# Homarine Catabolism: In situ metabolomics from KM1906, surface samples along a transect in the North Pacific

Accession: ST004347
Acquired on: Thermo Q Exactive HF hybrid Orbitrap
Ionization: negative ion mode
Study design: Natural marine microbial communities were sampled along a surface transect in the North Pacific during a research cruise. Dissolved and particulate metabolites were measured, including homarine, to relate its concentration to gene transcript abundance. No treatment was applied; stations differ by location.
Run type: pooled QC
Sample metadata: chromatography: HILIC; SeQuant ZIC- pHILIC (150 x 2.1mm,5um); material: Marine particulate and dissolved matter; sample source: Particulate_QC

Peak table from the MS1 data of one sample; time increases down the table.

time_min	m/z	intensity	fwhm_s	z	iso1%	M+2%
18.21	210.078	8.0e4	24	-	-	-
18.21	100.039	6.1e4	8	-	-	-
18.21	196.062	5.8e4	9	-	-	-
18.22	436.880	8.8e4	13	-	-	-
18.22	114.935	8.5e4	12	-	-	-
18.22	280.903	7.3e4	18	-	-	-
18.22	473.846	6.0e4	7	-	-	-
18.22	426.880	5.3e4	20	-	-	-
18.24	228.089	8.0e4	8	-	-	-
18.24	107.037	6.6e4	11	-	-	-
18.24	220.936	6.5e4	15	-	-	-
18.27	61.115	1.2e5	34	-	-	-
18.29	214.081	3.1e5	8	-	-	-
18.29	185.082	7.3e4	11	-	-	-
18.29	185.154	5.6e4	8	-	-	-
18.29	293.176	5.6e4	15	-	-	-
18.32	183.067	7.6e4	20	-	-	-
18.33	318.858	3.6e5	14	-	-	-
18.33	340.840	1.3e5	13	-	-	-
18.35	272.922	6.2e4	18	-	-	-
18.35	174.937	5.5e4	14	-	-	-
18.36	210.972	5.7e4	18	-	-	-
18.38	413.879	7.6e4	67	-	-	-
18.38	135.035	5.6e4	31	-	-	-
18.38	200.057	5.4e4	7	-	-	-
18.38	203.056	5.3e4	6	-	-	-
18.39	159.067	3.4e5	17	-	-	-
18.39	93.008	2.4e5	5	-	-	-
18.39	90.009	2.2e5	12	-	-	-
18.39	96.056	9.8e4	13	-	-	-
18.39	161.082	9.3e4	17	-	-	-
18.39	212.134	8.8e4	9	-	-	-
18.39	89.013	7.9e4	39	-	-	-
18.39	203.093	7.4e4	9	-	-	-
18.39	119.060	6.4e4	7	-	-	-
18.39	88.003	5.3e4	7	-	-	-
18.39	158.016	5.3e4	16	-	-	-
18.41	101.060	2.8e5	70	-	-	-
18.41	380.905	7.1e4	8	-	-	-
18.41	151.039	5.3e4	10	-	-	-
18.42	133.051	3.4e5	18	-	-	-
18.42	187.062	2.0e5	14	-	-	-
18.42	97.040	1.8e5	7	-	-	-
18.42	131.081	1.7e5	26	-	-	-
18.42	166.061	1.5e5	8	-	-	-
18.42	164.046	1.4e5	10	-	-	-
18.42	165.077	1.3e5	9	-	-	-
18.42	216.089	1.3e5	6	-	-	-
18.42	135.055	1.3e5	34	-	-	-
18.42	140.046	1.1e5	14	-	-	-
18.42	174.066	9.8e4	11	-	-	-
18.42	108.056	8.7e4	17	-	-	-
18.42	204.088	8.6e4	10	-	-	-
18.42	174.078	8.3e4	8	-	-	-
18.42	84.019	8.1e4	16	-	-	-
18.42	135.030	7.7e4	14	-	-	-
18.42	100.039	7.5e4	10	-	-	-
18.42	179.057	7.1e4	18	-	-	-
18.42	98.966	6.9e4	20	-	-	-
18.42	108.038	6.8e4	7	-	-	-
18.42	205.072	6.0e4	5	-	-	-
18.42	172.051	5.7e4	8	-	-	-
18.42	100.003	5.4e4	5	-	-	-
18.42	135.019	5.4e4	5	-	-	-
18.44	440.873	9.1e4	67	-	-	-
18.45	172.062	1.6e5	10	-	-	-
18.45	114.018	1.4e5	8	-	-	-
18.45	337.068	1.3e5	29	-	-	-
18.45	123.019	8.6e4	39	-	-	-
18.45	138.030	8.0e4	10	-	-	-
18.45	160.062	6.6e4	10	-	-	-
18.45	395.869	6.0e4	22	-	-	-
18.45	151.050	5.2e4	16	-	-	-
18.47	122.035	4.1e5	9	-	-	-
18.47	108.019	2.5e5	9	-	-	-
18.47	110.035	2.2e5	12	-	-	-
18.47	125.035	1.8e5	11	-	-	-
18.47	75.008	1.7e5	95	-	-	-
18.47	161.046	1.4e5	10	-	-	-
18.47	138.092	1.4e5	9	-	-	-
18.47	67.029	1.3e5	32	-	-	-
18.47	191.056	9.7e4	6	-	-	-
18.47	133.059	8.6e4	47	-	-	-
18.47	139.050	8.4e4	11	-	-	-
18.47	212.235	8.1e4	6	-	-	-
18.47	127.050	7.3e4	21	-	-	-
18.47	158.046	7.2e4	8	-	-	-
18.47	110.024	6.7e4	28	-	-	-
18.47	191.093	6.4e4	9	-	-	-
18.47	151.062	5.8e4	8	-	-	-
18.49	211.911	1.1e5	24	-	-	-
18.49	113.023	5.3e4	12	-	-	-
18.50	98.955	3.7e5	89	-	-	-
18.50	136.947	1.5e5	30	-	-	-
18.50	205.094	1.1e5	27	-	-	-
18.50	164.082	6.2e4	10	-	-	-
18.52	120.019	8.0e4	25	-	-	-
18.53	215.009	8.1e4	124	-	-	-
18.53	297.917	5.6e4	9	-	-	-
18.53	114.935	5.3e4	5	-	-	-
18.55	349.071	8.5e4	20	-	-	-
18.55	359.880	5.3e4	15	-	-	-
18.56	195.086	8.6e4	24	-	-	-
18.59	339.063	7.3e4	18	-	-	-
18.62	124.051	2.4e5	4	-	-	-
18.62	152.046	1.7e5	7	-	-	-
18.62	164.082	7.7e4	15	-	-	-
18.62	88.003	7.2e4	32	-	-	-
18.62	182.108	5.3e4	9	-	-	-
18.64	347.076	1.8e5	30	-	-	-
18.65	125.898	5.3e4	6	-	-	-
18.67	123.901	1.1e5	40	-	-	-
18.67	146.024	6.7e4	23	-	-	-
18.68	259.921	7.3e4	34	-	-	-
18.68	313.004	5.7e4	26	-	-	-
18.70	227.027	9.4e4	16	-	-	-
18.70	227.201	5.8e4	31	-	-	-
18.71	141.937	8.8e4	75	-	-	-
18.73	160.051	2.1e5	6	-	-	-
18.73	135.055	1.3e5	9	-	-	-
18.73	89.013	8.2e4	7	-	-	-
18.73	160.062	7.4e4	8	-	-	-
18.73	204.088	7.3e4	9	-	-	-
18.73	311.902	6.9e4	14	-	-	-
18.73	87.019	6.6e4	13	-	-	-
18.74	122.035	3.9e5	9	-	-	-
18.74	121.051	3.8e5	11	-	-	-
18.74	134.035	3.6e5	7	-	-	-
18.74	210.059	3.5e5	17	-	-	-
18.74	130.040	3.4e5	8	-	-	-
18.74	118.040	3.0e5	10	-	-	-
18.74	159.067	2.7e5	8	-	-	-
18.74	133.051	2.7e5	5	-	-	-
18.74	110.035	2.4e5	8	-	-	-
18.74	138.066	2.2e5	8	-	-	-
18.74	162.066	2.0e5	8	-	-	-
18.74	189.077	2.0e5	7	-	-	-
18.74	177.077	1.8e5	7	-	-	-
18.74	111.055	1.8e5	5	-	-	-
18.74	202.073	1.6e5	10	-	-	-
18.74	137.035	1.6e5	9	-	-	-
18.74	172.062	1.5e5	9	-	-	-
18.74	173.046	1.4e5	10	-	-	-
18.74	113.034	1.4e5	5	-	-	-
18.74	198.078	1.4e5	7	-	-	-
18.74	123.019	1.2e5	9	-	-	-
18.74	94.029	1.2e5	7	-	-	-
18.74	212.132	1.1e5	91	-	-	-
18.74	140.046	1.0e5	11	-	-	-
18.74	120.019	9.8e4	12	-	-	-
18.74	138.943	9.2e4	46	-	-	-
18.74	188.057	8.3e4	7	-	-	-
18.74	119.060	7.3e4	7	-	-	-
18.74	151.050	7.3e4	8	-	-	-
18.74	129.029	6.8e4	44	-	-	-
18.74	112.039	6.4e4	19	-	-	-
18.74	205.073	6.4e4	7	-	-	-
18.76	82.029	4.1e5	8	-	-	-
18.76	163.062	4.1e5	8	-	-	-
18.76	92.024	4.0e5	8	-	-	-
18.76	131.035	3.8e5	10	-	-	-
18.76	65.013	3.5e5	8	-	-	-
18.76	123.055	3.3e5	5	-	-	-
18.76	81.045	3.1e5	8	-	-	-
18.76	150.066	2.9e5	8	-	-	-
18.76	95.024	2.7e5	7	-	-	-
18.76	107.024	2.7e5	8	-	-	-
18.76	108.019	2.6e5	6	-	-	-
18.76	65.997	2.4e5	7	-	-	-
18.76	82.040	2.4e5	8	-	-	-
18.76	121.040	2.3e5	6	-	-	-
18.76	147.067	2.3e5	6	-	-	-
18.76	186.078	2.1e5	9	-	-	-
18.76	125.034	1.9e5	9	-	-	-
18.76	149.046	1.8e5	8	-	-	-
18.76	119.024	1.5e5	10	-	-	-
18.76	190.073	1.4e5	9	-	-	-
18.76	111.019	1.4e5	8	-	-	-
18.76	187.062	1.4e5	8	-	-	-
18.76	144.056	1.3e5	9	-	-	-
18.76	146.035	1.3e5	10	-	-	-
18.76	146.071	1.2e5	8	-	-	-
18.76	173.082	1.2e5	12	-	-	-
18.76	69.008	1.2e5	6	-	-	-
18.76	135.030	9.7e4	18	-	-	-
18.76	165.077	9.1e4	7	-	-	-
18.76	196.062	8.5e4	5	-	-	-
18.76	193.072	8.4e4	7	-	-	-
18.76	191.093	8.1e4	5	-	-	-
18.76	112.998	7.4e4	53	-	-	-
18.76	475.842	7.0e4	15	-	-	-
18.76	115.029	6.6e4	12	-	-	-
18.76	154.061	6.5e4	12	-	-	-
18.78	61.017	3.1e5	7	-	-	-
18.78	93.008	1.7e5	9	-	-	-
18.78	212.235	1.2e5	14	-	-	-
18.78	138.940	1.1e5	34	-	-	-
18.78	84.019	9.4e4	5	-	-	-
18.78	194.927	8.8e4	6	-	-	-
18.78	288.909	7.3e4	31	-	-	-
18.79	136.941	8.0e4	53	-	-	-
18.81	212.876	1.1e5	55	-	-	-
18.82	214.080	3.8e5	31	-	-	-
18.82	139.937	3.1e5	64	-	-	-
18.82	111.936	1.9e5	50	-	-	-
18.82	211.278	1.1e5	41	-	-	-
18.82	148.112	9.5e4	35	-	-	-
18.84	212.017	1.0e5	89	-	-	-
18.87	237.124	8.2e4	64	-	-	-
18.88	186.933	2.7e5	53	-	-	-
18.88	211.911	1.3e5	14	-	-	-
18.88	358.903	1.3e5	59	-	-	-
18.88	103.039	1.0e5	170	-	-	-
18.88	436.880	9.5e4	34	-	-	-
18.90	87.044	3.7e5	158	-	-	-
18.90	164.951	1.1e5	37	-	-	-
18.90	215.082	5.4e4	5	-	-	-
18.91	91.021	3.3e5	89	-	-	-
18.91	360.899	1.2e5	12	-	-	-
18.91	93.019	6.1e4	9	-	-	-
18.93	61.017	1.4e5	23	-	-	-
18.93	100.039	1.0e5	9	-	-	-
18.93	165.077	7.9e4	17	-	-	-
18.93	191.093	6.6e4	9	-	-	-
18.93	313.004	6.4e4	6	-	-	-
18.93	380.862	6.2e4	17	-	-	-
18.94	162.955	2.6e5	73	-	-	-
18.94	114.935	5.9e4	6	-	-	-
18.96	136.947	2.1e5	25	-	-	-
18.96	127.050	8.5e4	23	-	-	-
18.96	329.030	6.8e4	17	-	-	-
18.96	195.051	6.4e4	12	-	-	-
18.96	179.057	6.3e4	6	-	-	-
18.99	108.056	7.6e4	9	-	-	-
18.99	227.030	7.2e4	12	-	-	-
18.99	146.024	6.4e4	9	-	-	-
18.99	63.961	5.2e4	5	-	-	-
19.00	366.927	6.6e4	29	-	-	-
19.00	174.961	5.9e4	51	-	-	-
19.02	157.011	1.3e5	6	-	-	-
19.02	116.982	8.5e4	63	-	-	-
19.02	481.047	7.3e4	14	-	-	-
19.02	120.019	5.6e4	7	-	-	-
19.02	182.057	5.4e4	4	-	-	-
19.04	122.035	4.2e5	6	-	-	-
19.04	131.035	3.1e5	6	-	-	-
19.04	107.024	3.0e5	11	-	-	-
19.04	171.067	2.9e5	9	-	-	-
19.04	157.051	2.9e5	9	-	-	-
19.04	175.062	2.9e5	6	-	-	-
19.04	66.009	2.6e5	5	-	-	-
19.04	159.067	2.4e5	29	-	-	-
19.04	107.043	2.4e5	6	-	-	-
19.04	162.066	2.0e5	24	-	-	-
19.04	93.008	1.8e5	10	-	-	-
19.04	161.046	1.5e5	6	-	-	-
19.04	97.040	1.4e5	24	-	-	-
19.04	150.030	1.1e5	14	-	-	-
19.04	116.024	1.1e5	7	-	-	-
19.04	198.078	1.0e5	10	-	-	-
19.04	72.992	9.4e4	42	-	-	-
19.04	138.030	8.7e4	39	-	-	-
19.04	191.057	7.8e4	7	-	-	-
19.04	174.066	7.4e4	21	-	-	-
19.04	357.884	6.5e4	13	-	-	-
19.04	184.062	6.3e4	7	-	-	-
19.04	203.093	6.1e4	5	-	-	-
19.04	138.987	5.3e4	41	-	-	-
19.05	214.080	3.6e5	42	-	-	-
19.05	108.019	3.3e5	5	-	-	-
19.05	147.067	2.0e5	9	-	-	-
19.05	84.019	1.1e5	14	-	-	-
19.05	79.956	6.3e4	20	-	-	-
19.05	339.200	5.4e4	6	-	-	-
19.07	61.017	2.2e5	8	-	-	-
19.07	212.235	9.6e4	15	-	-	-
19.07	518.850	9.5e4	19	-	-	-
19.08	114.934	6.3e4	15	-	-	-
19.10	280.903	7.7e4	10	-	-	-
19.10	97.958	6.9e4	64	-	-	-
19.10	151.039	6.6e4	12	-	-	-
19.13	194.927	6.6e4	18	-	-	-
19.13	199.062	6.4e4	7	-	-	-
19.14	124.051	2.4e5	15	-	-	-
19.14	121.040	1.8e5	9	-	-	-
19.14	111.019	1.7e5	21	-	-	-
19.14	69.008	1.4e5	17	-	-	-
19.14	227.027	1.0e5	41	-	-	-
19.14	139.050	1.0e5	17	-	-	-
19.14	135.055	9.7e4	13	-	-	-
19.14	140.046	8.8e4	10	-	-	-
19.14	203.093	7.5e4	7	-	-	-
19.14	128.034	7.3e4	65	-	-	-
19.14	179.057	7.3e4	14	-	-	-
19.14	184.062	7.0e4	22	-	-	-
19.14	92.032	6.6e4	8	-	-	-
19.14	110.024	6.4e4	12	-	-	-
19.14	197.957	5.4e4	14	-	-	-
19.14	112.039	5.3e4	4	-	-	-
19.16	90.009	1.9e5	19	-	-	-
19.16	398.873	8.3e4	36	-	-	-
19.16	191.057	6.7e4	4	-	-	-
19.16	274.881	6.6e4	56	-	-	-
19.17	114.935	6.8e4	13	-	-	-
19.17	108.056	6.3e4	11	-	-	-
19.21	293.891	6.8e4	20	-	-	-
19.22	61.001	2.9e5	31	-	-	-
19.22	98.035	6.3e4	11	-	-	-
19.24	122.035	3.9e5	13	-	-	-
19.24	66.008	3.1e5	4	-	-	-
19.24	149.046	2.0e5	8	-	-	-
19.24	177.077	1.9e5	22	-	-	-
19.24	187.062	1.5e5	27	-	-	-
19.24	190.073	1.2e5	16	-	-	-
19.24	146.071	1.1e5	10	-	-	-
19.24	164.046	1.0e5	16	-	-	-
19.24	201.078	1.0e5	29	-	-	-
19.24	94.029	9.0e4	22	-	-	-
19.24	135.030	8.8e4	22	-	-	-
19.24	113.034	8.3e4	15	-	-	-
19.24	96.056	8.0e4	12	-	-	-
19.24	156.056	5.8e4	13	-	-	-
19.24	191.093	5.7e4	8	-	-	-
19.24	88.003	5.5e4	9	-	-	-
19.24	418.847	5.4e4	19	-	-	-
19.25	118.040	3.3e5	7	-	-	-
19.25	189.077	2.3e5	11	-	-	-
19.25	133.040	1.4e5	9	-	-	-
19.25	112.984	7.9e4	65	-	-	-
19.25	228.088	7.2e4	9	-	-	-
19.25	397.864	6.2e4	7	-	-	-
19.25	143.070	5.7e4	58	-	-	-
19.27	183.067	8.1e4	7	-	-	-
19.27	260.874	7.2e4	19	-	-	-
19.27	259.921	7.0e4	63	-	-	-
19.28	338.895	1.1e5	9	-	-	-
19.28	235.953	1.0e5	20	-	-	-
19.28	176.082	5.7e4	7	-	-	-
19.28	184.967	5.5e4	8	-	-	-
19.30	61.115	1.4e5	52	-	-	-
19.30	193.073	6.8e4	28	-	-	-
19.30	172.007	6.5e4	7	-	-	-
19.33	147.029	5.4e4	16	-	-	-
19.33	416.873	5.2e4	11	-	-	-
19.36	89.013	5.5e4	10	-	-	-
19.39	129.091	1.8e5	17	-	-	-
19.41	357.884	5.3e4	8	-	-	-
19.42	134.071	7.2e4	21	-	-	-
19.44	366.927	6.2e4	9	-	-	-
19.44	146.024	5.5e4	7	-	-	-
19.45	257.925	1.0e5	128	-	-	-
19.45	135.055	5.3e4	4	-	-	-
19.47	108.056	5.3e4	7	-	-	-
19.48	61.017	2.3e5	8	-	-	-
19.48	129.030	8.2e4	22	-	-	-
19.48	227.032	6.6e4	7	-	-	-
19.48	114.935	6.3e4	10	-	-	-
19.48	135.035	5.6e4	20	-	-	-
19.50	211.912	9.9e4	5	-	-	-
19.50	212.236	9.0e4	13	-	-	-
19.50	312.899	5.9e4	7	-	-	-
19.50	358.859	5.6e4	11	-	-	-
19.52	61.017	1.4e5	3	-	-	-
19.52	359.880	5.9e4	7	-	-	-
19.53	463.037	9.8e4	14	-	-	-
19.53	174.946	6.8e4	66	-	-	-
19.53	174.961	6.1e4	31	-	-	-
19.55	164.082	5.3e4	11	-	-	-
19.56	61.001	2.7e5	27	-	-	-
19.56	260.874	6.9e4	17	-	-	-
19.56	78.918	6.8e4	20	-	-	-
19.58	191.057	8.0e4	7	-	-	-
19.58	112.998	7.6e4	23	-	-	-
19.58	151.039	7.5e4	7	-	-	-
19.58	100.039	6.2e4	35	-	-	-
19.58	133.059	6.0e4	9	-	-	-
19.59	122.035	2.9e5	6	-	-	-
19.59	173.046	1.6e5	6	-	-	-
19.59	178.061	8.0e4	12	-	-	-
19.59	110.043	7.8e4	29	-	-	-
19.59	96.056	6.8e4	20	-	-	-
19.59	87.019	6.6e4	11	-	-	-
19.61	206.163	6.0e4	8	-	-	-
19.64	134.071	8.0e4	10	-	-	-
19.65	214.080	3.8e5	73	-	-	-
19.65	65.997	1.9e5	6	-	-	-
19.65	211.912	1.4e5	6	-	-	-
19.65	237.124	8.7e4	19	-	-	-
19.65	416.873	6.3e4	30	-	-	-
19.65	108.056	5.7e4	9	-	-	-
19.67	61.115	1.4e5	9	-	-	-
19.67	158.016	5.4e4	16	-	-	-
19.69	66.008	2.0e5	6	-	-	-
19.69	280.903	7.7e4	36	-	-	-
19.69	216.089	7.7e4	9	-	-	-
19.69	157.086	5.7e4	10	-	-	-
19.70	420.855	7.8e4	54	-	-	-
19.70	395.869	6.1e4	32	-	-	-
19.70	129.030	6.0e4	10	-	-	-
19.72	165.040	7.1e4	26	-	-	-
